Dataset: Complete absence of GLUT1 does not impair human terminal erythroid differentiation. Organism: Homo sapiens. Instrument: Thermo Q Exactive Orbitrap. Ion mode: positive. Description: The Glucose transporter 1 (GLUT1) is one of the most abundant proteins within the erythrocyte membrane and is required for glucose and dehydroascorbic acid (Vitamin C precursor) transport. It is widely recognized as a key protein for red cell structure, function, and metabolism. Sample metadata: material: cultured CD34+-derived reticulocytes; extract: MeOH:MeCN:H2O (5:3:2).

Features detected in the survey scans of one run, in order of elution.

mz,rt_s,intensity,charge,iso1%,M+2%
536.1651,94,2.2e4,1,45,-
90.9483,94,1.9e4,-,-,-
301.1408,94,1.8e4,-,-,-
213.9225,94,1.8e4,-,-,-
219.1337,94,1.6e4,-,-,-
610.1837,94,1.5e4,-,-,-
117.9801,94,1.4e4,-,-,-
667.1756,94,1.3e4,-,-,-
759.2216,94,1.3e4,-,-,-
287.8885,94,1.2e4,-,-,-
113.0907,94,1.1e4,-,-,-
345.8933,94,1.0e4,-,-,-
128.1071,94,9.6e3,-,-,-
124.0588,94,8.6e3,-,-,-
137.9869,94,3.9e4,-,-,-
223.1157,94,3.7e4,-,-,-
161.0028,94,2.0e4,-,-,-
121.9664,94,1.6e4,-,-,-
184.1445,94,1.5e4,-,-,-
197.0597,94,1.2e4,-,-,-
280.1622,94,1.2e4,-,-,-
206.0667,94,1.1e4,-,-,-
704.2113,94,1.1e4,-,-,-
324.2166,94,1.1e4,-,-,-
133.1013,94,1.0e4,-,-,-
480.1569,94,9.3e3,-,-,-
215.9116,94,9.1e3,-,-,-
234.9331,94,7.9e3,-,-,-
101.0119,94,7.7e3,-,-,-
112.0873,95,1.7e5,-,-,-
89.0026,95,2.0e4,-,-,-
241.1013,95,1.0e4,-,-,-
304.8911,95,8.6e3,-,-,-
195.1378,95,8.6e3,-,-,-
224.1280,96,2.0e5,1,13,-
428.0364,96,9.7e4,1,13,-
148.9770,96,9.1e4,-,-,-
161.9696,96,3.5e4,-,-,-
107.9509,96,2.2e4,-,-,-
156.0421,96,1.4e4,-,-,-
155.0703,96,1.1e4,-,-,-
629.1947,96,1.1e4,-,-,-
760.2207,96,1.0e4,-,-,-
156.9660,96,4.6e4,-,-,-
146.9612,96,1.9e4,-,-,-
208.9821,96,1.2e4,-,-,-
684.2022,96,1.1e4,-,-,-
70.9587,96,1.1e4,-,-,-
129.9541,96,9.9e3,-,-,-
117.9351,97,4.5e4,-,-,-
187.0002,97,4.4e4,-,-,-
182.1176,97,1.6e4,-,-,-
83.0223,97,1.3e4,-,-,-
150.9790,97,9.4e3,-,-,-
308.0910,97,7.4e4,-,-,-
236.9384,97,3.4e4,-,-,-
126.9556,97,2.6e4,-,-,-
758.2210,97,1.7e4,-,-,-
139.0502,97,1.3e4,-,-,-
129.0524,97,1.1e4,-,-,-
286.0555,98,1.5e5,-,-,-
276.0713,98,1.2e5,-,-,-
258.0607,98,7.5e4,-,-,-
194.0448,98,6.3e4,-,-,-
375.9960,98,5.4e4,-,-,-
176.9718,98,5.2e4,-,-,-
212.0553,98,4.2e4,-,-,-
238.1073,98,2.7e4,-,-,-
145.9297,98,2.6e4,-,-,-
159.9649,98,2.1e4,-,-,-
189.5208,98,1.8e4,-,-,-
388.0222,98,1.4e4,-,-,-
109.0764,98,1.3e4,-,-,-
135.0029,98,1.2e4,-,-,-
168.9896,98,1.2e4,-,-,-
114.9566,98,1.1e4,-,-,-
238.9276,98,1.1e4,-,-,-
111.0082,98,9.9e3,-,-,-
209.0150,98,2.7e4,-,-,-
240.0501,98,2.0e4,-,-,-
140.1071,98,1.8e4,-,-,-
180.1383,98,1.6e4,-,-,-
102.1283,99,9.3e4,-,-,-
163.9402,99,4.9e4,-,-,-
88.1128,99,2.3e4,-,-,-
166.1227,99,2.0e4,-,-,-
184.9608,99,1.6e4,-,-,-
86.5063,99,1.4e4,-,-,-
156.9824,99,1.0e4,-,-,-
107.0497,99,1.0e4,-,-,-
186.9562,99,2.2e5,-,-,-
131.9743,99,1.5e5,-,-,-
200.9722,99,9.3e4,-,-,-
240.1805,99,5.8e4,-,-,-
173.0784,99,5.3e4,-,-,-
100.0117,99,5.0e4,-,-,-
263.1025,99,4.9e4,-,-,-
116.1438,99,3.7e4,-,-,-
125.0712,99,2.2e4,-,-,-
221.1699,100,1.8e5,-,-,-
210.1125,100,1.3e5,-,-,-
202.1074,100,1.2e5,-,-,-
184.0581,100,1.1e5,-,-,-
129.1388,100,7.8e4,-,-,-
228.1207,100,7.7e4,-,-,-
231.0840,100,7.1e4,-,-,-
86.0608,100,6.4e4,-,-,-
140.0682,100,6.1e4,-,-,-
114.9718,100,5.5e4,-,-,-
233.1496,100,4.3e4,-,-,-
184.0969,100,4.2e4,-,-,-
85.0894,100,4.2e4,-,-,-
208.1333,100,3.8e4,-,-,-
137.9642,100,3.6e4,-,-,-
93.6025,100,2.7e4,-,-,-
116.9623,100,2.6e4,-,-,-
245.0919,100,1.7e4,-,-,-
159.9455,100,1.3e4,-,-,-
263.9350,100,2.0e5,-,-,-
242.1750,100,1.6e5,-,-,-
230.1401,100,9.2e4,-,-,-
362.7587,100,8.2e4,-,-,-
162.0762,100,6.4e4,-,-,-
236.1281,100,5.0e4,-,-,-
232.9802,100,2.9e4,-,-,-
190.9929,100,1.8e4,-,-,-
394.1640,101,2.1e5,-,-,-
235.1854,101,2.1e5,-,-,-
193.1385,101,1.9e5,-,-,-
392.1483,101,7.9e4,-,-,-
88.0050,101,5.7e4,-,-,-
250.1437,101,4.8e4,-,-,-
196.0963,101,4.5e4,-,-,-
232.1543,101,3.6e4,-,-,-
120.0811,101,3.1e4,-,-,-
217.9564,101,2.6e4,-,-,-
292.1919,101,2.1e5,-,-,-
304.1501,101,2.1e5,-,-,-
77.9996,101,2.1e5,-,-,-
152.1071,101,1.7e5,-,-,-
229.1547,101,1.2e5,-,-,-
144.1383,101,9.6e4,-,-,-
170.0812,101,7.8e4,-,-,-
89.0604,101,7.2e4,-,-,-
122.0967,101,6.5e4,-,-,-
151.0966,101,6.0e4,-,-,-
117.0914,101,6.0e4,-,-,-
114.9674,101,4.7e4,-,-,-
150.1279,101,4.7e4,-,-,-
166.0864,101,3.6e4,-,-,-
86.0972,101,3.4e4,-,-,-
143.0942,101,3.3e4,-,-,-
143.0703,101,2.3e4,-,-,-
111.9848,101,2.2e4,-,-,-
122.0274,101,2.1e4,-,-,-
178.1339,101,2.2e5,-,-,-
599.3900,101,2.1e5,-,-,-
262.8391,101,2.0e5,-,-,-
231.1704,101,1.8e5,-,-,-
146.0601,101,1.1e5,-,-,-
177.1122,101,1.1e5,-,-,-
111.0445,101,7.1e4,-,-,-
132.1021,101,6.9e4,-,-,-
200.0918,101,6.7e4,-,-,-
176.0740,101,6.6e4,-,-,-
244.0816,101,6.4e4,-,-,-
110.5222,101,5.5e4,-,-,-
144.0809,101,4.9e4,-,-,-
199.9878,101,4.4e4,-,-,-
130.0653,101,4.0e4,-,-,-
91.0561,101,2.5e4,-,-,-
100.0762,102,8.6e4,-,-,-
342.2387,102,8.5e4,-,-,-
101.0603,102,6.0e4,-,-,-
90.0091,102,5.3e4,-,-,-
180.1021,102,4.6e4,-,-,-
659.6710,102,2.3e5,-,-,-
659.9789,102,2.3e5,-,-,-
316.2119,102,2.0e5,-,-,-
349.1833,102,1.7e5,-,-,-
140.0707,102,9.0e4,-,-,-
151.0243,102,8.7e4,-,-,-
195.0766,102,6.1e4,-,-,-
158.0965,102,5.1e4,-,-,-
182.0815,102,2.4e4,-,-,-
152.0708,103,1.5e5,-,-,-
380.2560,103,1.3e5,1,19,-
99.0811,103,1.2e5,-,-,-
99.0143,103,1.1e5,-,-,-
389.2562,103,1.1e5,-,-,-
144.0656,103,1.1e5,-,-,-
97.0655,103,1.0e5,-,-,-
135.1018,103,1.0e5,-,-,-
80.0503,103,1.0e5,-,-,-
245.1861,103,1.0e5,-,-,-
110.0606,103,7.3e4,-,-,-
143.1068,103,7.2e4,-,-,-
168.0657,103,5.3e4,-,-,-
225.1097,103,5.2e4,-,-,-
143.0397,103,3.1e4,-,-,-
133.9748,103,2.6e4,-,-,-
96.5154,103,2.5e4,-,-,-
112.0762,103,2.0e4,-,-,-
159.0838,103,2.3e5,-,-,-
357.2145,103,2.1e5,-,-,-
228.0869,103,1.4e5,-,-,-
160.0429,103,9.5e4,-,-,-
199.0753,103,7.9e4,-,-,-
141.0911,103,4.6e4,-,-,-
197.1286,103,3.4e4,-,-,-
255.0588,103,3.3e4,-,-,-
156.1021,103,2.9e4,-,-,-
166.0501,104,2.1e5,-,-,-
285.0847,104,1.8e5,-,-,-
138.0552,104,1.6e5,-,-,-
198.0762,104,9.0e4,-,-,-
258.0974,104,5.3e4,-,-,-
243.1341,104,1.0e5,-,-,-
326.7095,104,7.2e4,-,-,-
212.1183,105,1.3e5,-,-,-
379.2488,105,1.1e5,-,-,-
436.2113,105,1.1e5,-,-,-
401.2620,105,1.0e5,-,-,-
370.7355,105,9.5e4,-,-,-
684.4826,105,5.3e4,-,-,-
189.1487,105,3.6e4,-,-,-
271.1152,105,3.3e4,-,-,-
208.0596,105,3.0e4,-,-,-
171.1381,105,1.6e5,-,-,-
170.1177,105,1.4e5,-,-,-
91.0397,105,9.8e4,-,-,-
215.1256,105,5.4e4,-,-,-
211.1311,105,4.4e4,-,-,-
459.2565,105,3.4e4,-,-,-
274.0922,105,3.2e4,-,-,-
180.0657,105,2.2e4,-,-,-
102.0920,105,1.4e5,-,-,-
118.0323,105,1.3e5,-,-,-
363.2378,105,7.0e4,-,-,-
212.1646,105,6.9e4,-,-,-
125.0600,105,4.1e4,-,-,-
377.1343,105,4.0e4,-,-,-
239.1755,105,4.0e4,-,-,-
80.9487,105,3.7e4,-,-,-
211.1441,105,2.7e4,-,-,-
184.0969,105,2.3e4,-,-,-
185.1177,105,2.0e4,-,-,-
213.1419,106,2.2e5,-,-,-
282.1912,106,2.2e5,-,-,-
97.5150,106,1.2e5,-,-,-
154.0864,106,1.2e5,-,-,-
251.1028,106,9.6e4,-,-,-
111.1174,106,8.3e4,-,-,-
171.0992,106,5.1e4,-,-,-
202.1260,106,4.5e4,-,-,-
209.1157,106,3.6e4,-,-,-
223.0940,106,3.4e4,-,-,-
118.9677,106,2.3e4,-,-,-
185.0811,106,2.3e4,-,-,-
122.0605,106,1.8e4,-,-,-
135.0031,106,1.8e4,-,-,-
173.0995,106,1.8e4,-,-,-
90.5266,106,1.9e5,-,-,-
94.0458,106,1.6e5,-,-,-
102.0344,106,1.5e5,-,-,-
194.0814,106,1.2e5,-,-,-
107.0861,106,9.7e4,-,-,-
245.1385,106,8.3e4,-,-,-
377.0457,106,7.5e4,-,-,-
116.1074,106,5.9e4,-,-,-
157.0863,106,5.8e4,-,-,-
227.1282,106,4.5e4,-,-,-
209.0785,106,4.4e4,-,-,-
139.0754,106,3.7e4,-,-,-
167.0130,106,2.9e4,-,-,-
136.0758,106,2.8e4,-,-,-
93.0706,106,2.8e4,-,-,-
95.0446,106,2.5e4,-,-,-
240.1497,107,1.8e5,-,-,-
124.0761,107,1.7e5,-,-,-
246.0217,107,9.3e4,-,-,-
111.0809,107,8.9e4,-,-,-
255.1203,107,6.0e4,-,-,-
129.0913,107,5.5e4,-,-,-
378.1388,107,3.2e4,-,-,-
385.2197,107,2.1e5,-,-,-
81.5214,107,1.7e5,-,-,-
183.1018,107,1.2e5,-,-,-
570.2481,107,1.0e5,-,-,-
123.0808,107,8.6e4,-,-,-
169.0861,107,8.5e4,-,-,-
257.1679,107,7.4e4,-,-,-
155.9923,107,3.6e4,-,-,-
230.1399,107,3.1e4,-,-,-
91.0551,107,3.0e4,-,-,-
295.1516,107,2.9e4,-,-,-
265.1049,107,2.6e4,-,-,-
94.5463,107,2.5e4,-,-,-
171.5305,107,2.4e5,-,-,-
187.0629,107,2.3e5,-,-,-
259.0376,107,2.0e5,-,-,-
337.0037,107,1.8e5,-,-,-
584.2636,107,1.6e5,-,-,-
144.0809,107,1.5e5,-,-,-
300.0430,107,1.5e5,-,-,-
172.5306,107,1.4e5,-,-,-
90.0091,107,1.4e5,-,-,-
117.0577,107,1.4e5,-,-,-
88.5098,107,1.2e5,-,-,-
441.2461,107,1.2e5,-,-,-
172.1333,107,1.0e5,-,-,-
300.0640,107,9.6e4,-,-,-
155.1068,107,8.6e4,-,-,-
469.1236,107,8.5e4,-,-,-
143.0727,107,8.2e4,-,-,-
73.5327,107,7.9e4,-,-,-
160.0428,107,7.7e4,-,-,-
339.0014,107,7.1e4,-,-,-
158.0837,107,6.7e4,-,-,-
258.1702,107,5.9e4,-,-,-
369.0147,107,5.6e4,-,-,-
194.1154,107,5.4e4,-,-,-
115.0734,107,5.1e4,-,-,-
185.1538,107,4.5e4,-,-,-
149.1326,107,4.4e4,-,-,-
137.0962,107,4.4e4,-,-,-
261.0878,107,3.7e4,-,-,-
115.0772,107,3.4e4,-,-,-
151.0756,107,3.4e4,-,-,-
463.1303,107,3.3e4,-,-,-
267.1206,107,3.3e4,-,-,-
241.1797,107,3.0e4,-,-,-
554.1758,107,2.9e4,-,-,-
111.9848,107,2.9e4,-,-,-
181.0863,107,2.8e4,-,-,-
179.1068,107,2.6e4,-,-,-
323.2064,108,1.5e5,-,-,-
113.0602,108,6.7e4,-,-,-
358.9856,108,6.1e4,-,-,-
100.0399,108,5.3e4,-,-,-
474.6762,108,4.8e4,-,-,-
399.1643,108,4.8e4,-,-,-
155.0704,108,3.8e4,-,-,-
223.1807,108,3.7e4,-,-,-
149.9881,108,3.7e4,-,-,-
74.0609,108,2.9e4,-,-,-
217.9568,108,2.7e4,-,-,-
123.0444,108,6.2e4,-,-,-
153.0911,108,5.8e4,-,-,-
217.1800,108,2.6e4,-,-,-
90.0920,108,2.4e4,-,-,-
522.3554,109,2.3e5,1,29,-
116.9723,109,1.3e5,-,-,-
171.1019,109,1.1e5,-,-,-
125.0964,109,1.1e5,-,-,-
301.1183,109,9.2e4,-,-,-
123.0407,109,5.8e4,-,-,-
441.2797,109,5.4e4,-,-,-
165.9830,109,5.4e4,-,-,-
333.1443,109,4.9e4,-,-,-
151.0353,109,3.6e4,-,-,-
253.1413,109,3.5e4,-,-,-
518.3216,109,3.5e4,-,-,-
271.1522,109,3.2e4,-,-,-
213.1123,109,2.6e4,-,-,-
167.9986,109,2.4e4,-,-,-
198.1490,109,2.0e5,-,-,-
560.3644,109,1.9e5,-,-,-
81.0708,109,1.7e5,-,-,-
269.1358,109,1.3e5,-,-,-
111.9688,109,1.2e5,-,-,-
95.0862,109,1.1e5,-,-,-
112.9672,109,1.0e5,-,-,-
229.1436,109,7.7e4,-,-,-
135.1169,109,5.7e4,-,-,-
222.0762,109,4.7e4,-,-,-
267.1574,109,4.7e4,-,-,-
137.9876,109,3.8e4,-,-,-
146.1653,109,2.7e4,-,-,-
118.9677,109,2.5e4,-,-,-
309.1672,109,2.4e4,-,-,-
82.0659,109,2.0e4,-,-,-
287.8887,109,1.9e4,-,-,-
178.9907,109,6.8e4,-,-,-
339.1414,109,6.2e4,-,-,-
169.9774,109,4.5e4,-,-,-
119.0140,109,3.0e4,-,-,-
155.9744,109,1.9e4,-,-,-
178.1227,109,1.6e4,-,-,-
117.9599,110,2.1e5,-,-,-
138.9954,110,1.7e5,-,-,-
158.9862,110,1.6e5,-,-,-
152.9950,110,8.9e4,-,-,-
181.0144,110,8.5e4,-,-,-
316.1373,110,8.1e4,-,-,-
291.1951,110,6.1e4,-,-,-
248.0587,110,5.9e4,-,-,-
309.2057,110,5.5e4,-,-,-
334.1856,110,5.5e4,-,-,-
145.9545,110,5.5e4,-,-,-
